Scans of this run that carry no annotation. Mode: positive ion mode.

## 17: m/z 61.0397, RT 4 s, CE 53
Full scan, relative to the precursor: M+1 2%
61.040,100; 53.193,2

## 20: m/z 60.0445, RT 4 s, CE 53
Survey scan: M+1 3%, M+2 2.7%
60.045,100; 52.391,1

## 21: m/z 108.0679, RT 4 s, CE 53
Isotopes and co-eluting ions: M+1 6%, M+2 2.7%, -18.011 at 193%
91.821,100; 64.799,90; 65.781,90; 59.581,89; 59.456,83; 51.287,80

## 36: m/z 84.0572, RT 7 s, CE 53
56.050,100; 74.295,47; 70.152,44; 76.592,41; 75.193,40; 67.614,39; 69.655,38; 75.738,37; 54.291,33

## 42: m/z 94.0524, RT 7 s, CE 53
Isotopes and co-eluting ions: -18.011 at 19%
54.034,100; 80.193,77; 90.465,76; 62.470,65; 69.988,63; 53.634,61; 51.415,60; 51.081,55

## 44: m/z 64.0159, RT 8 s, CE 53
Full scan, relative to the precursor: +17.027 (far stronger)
64.018,100; 54.320,74; 56.998,66

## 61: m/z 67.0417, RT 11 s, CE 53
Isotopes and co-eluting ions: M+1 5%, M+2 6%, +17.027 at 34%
66.034,100; 67.029,83; 66.446,24

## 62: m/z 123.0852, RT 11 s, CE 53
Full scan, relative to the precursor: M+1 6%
123.086,100; 80.050,21; 96.075,15; 83.955,12

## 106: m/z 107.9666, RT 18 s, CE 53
61.280,100; 92.950,93; 73.672,81

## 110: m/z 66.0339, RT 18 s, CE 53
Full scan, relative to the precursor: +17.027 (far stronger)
66.034,100; 53.814,10

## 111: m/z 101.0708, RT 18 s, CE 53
60.045,100; 78.121,10; 83.335,10; 55.756,10; 56.214,9; 64.741,9; 74.129,9; 51.634,9; 61.155,9; 53.408,9; 56.200,8

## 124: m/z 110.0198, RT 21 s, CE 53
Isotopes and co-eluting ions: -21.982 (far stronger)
105.501,100; 70.690,95; 69.411,94; 78.632,90; 95.846,84; 79.519,83; 67.707,80

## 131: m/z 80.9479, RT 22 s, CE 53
54.034,100; 53.998,16; 62.929,5; 70.908,4

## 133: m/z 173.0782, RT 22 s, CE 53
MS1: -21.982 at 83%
86.097,100; 160.998,43; 98.028,37; 69.017,36

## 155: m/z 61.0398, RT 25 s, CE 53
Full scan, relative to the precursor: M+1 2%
61.040,100; 56.161,3; 58.586,2; 50.083,2

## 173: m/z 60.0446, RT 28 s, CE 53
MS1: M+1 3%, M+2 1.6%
60.045,100; 55.859,1

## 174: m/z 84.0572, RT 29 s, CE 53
56.050,100; 61.301,26

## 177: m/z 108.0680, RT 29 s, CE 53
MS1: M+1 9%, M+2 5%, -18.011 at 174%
76.964,100; 105.903,96; 71.936,90

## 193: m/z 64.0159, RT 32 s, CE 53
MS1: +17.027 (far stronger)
50.303,100; 51.219,76

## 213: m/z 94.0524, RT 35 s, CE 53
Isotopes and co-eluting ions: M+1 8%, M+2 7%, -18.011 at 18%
86.659,100; 90.273,100; 76.016,94; 59.404,93

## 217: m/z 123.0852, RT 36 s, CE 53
123.086,100; 80.050,19; 96.075,15; 95.069,14; 75.997,13

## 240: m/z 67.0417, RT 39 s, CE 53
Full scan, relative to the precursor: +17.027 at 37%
52.469,100

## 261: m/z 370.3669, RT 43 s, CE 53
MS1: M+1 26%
370.367,100; 91.951,78; 155.042,69; 178.940,65; 82.877,62; 54.023,59; 250.215,58

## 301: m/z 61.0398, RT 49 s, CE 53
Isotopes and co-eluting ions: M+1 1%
61.040,100; 53.435,2; 50.749,2

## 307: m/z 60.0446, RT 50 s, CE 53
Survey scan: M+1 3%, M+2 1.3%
60.045,100; 58.410,1

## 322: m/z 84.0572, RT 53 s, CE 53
56.050,100; 51.310,54; 55.354,49; 51.862,45

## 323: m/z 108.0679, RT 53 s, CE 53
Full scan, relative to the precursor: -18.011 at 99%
91.952,100; 68.527,51; 85.850,45; 58.531,42; 52.676,40; 70.131,39; 60.211,36

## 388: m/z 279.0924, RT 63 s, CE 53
91.953,100; 91.948,72; 125.016,68; 67.054,66; 129.070,65; 95.049,64; 219.058,60; 89.860,54

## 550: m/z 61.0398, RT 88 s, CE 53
61.040,100; 51.552,2; 54.400,2

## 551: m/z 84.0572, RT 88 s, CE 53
56.050,100; 63.292,25; 52.121,23; 63.484,20

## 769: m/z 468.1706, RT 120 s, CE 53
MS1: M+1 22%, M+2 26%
125.016,100; 224.084,14; 89.039,13; 175.568,12; 124.173,12; 200.280,10; 103.756,10; 119.815,10

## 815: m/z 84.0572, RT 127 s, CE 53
56.050,100; 77.472,39; 57.561,36; 51.647,35; 51.306,32

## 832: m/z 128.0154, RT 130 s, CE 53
128.016,100; 102.047,73; 90.042,55; 78.047,52; 85.076,43; 111.056,38; 68.050,25; 57.916,21; 69.964,19

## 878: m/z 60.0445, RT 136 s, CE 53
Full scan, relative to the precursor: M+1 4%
60.045,100; 53.416,1

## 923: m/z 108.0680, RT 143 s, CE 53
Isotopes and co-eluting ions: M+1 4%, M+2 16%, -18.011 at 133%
50.677,100

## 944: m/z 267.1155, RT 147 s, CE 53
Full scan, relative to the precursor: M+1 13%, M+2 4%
127.013,100; 148.096,100; 104.058,73; 121.085,72; 128.016,70; 147.092,68; 106.073,45; 79.054,42; 63.074,37; 63.935,35; 83.987,32

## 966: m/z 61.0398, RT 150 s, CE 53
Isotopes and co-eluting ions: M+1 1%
61.040,100; 52.520,2

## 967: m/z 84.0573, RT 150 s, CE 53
56.050,100; 80.920,21; 61.994,18

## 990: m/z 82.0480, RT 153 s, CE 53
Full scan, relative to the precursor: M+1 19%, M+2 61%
63.740,100

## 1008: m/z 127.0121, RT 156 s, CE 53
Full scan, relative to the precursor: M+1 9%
86.060,100; 103.150,95; 118.651,79; 81.098,75; 54.634,67; 91.151,66

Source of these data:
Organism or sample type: Rattus norvegicus
Acquired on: Thermo Q Exactive Orbitrap
Sample: time: 3 weeks treatment; health: control (group housed); treatment: vehicle (saline); material: serum; group: Control; chromatography: HILIC; SeQuant ZIC-HILIC (150 x 2.1mm,5um)
Data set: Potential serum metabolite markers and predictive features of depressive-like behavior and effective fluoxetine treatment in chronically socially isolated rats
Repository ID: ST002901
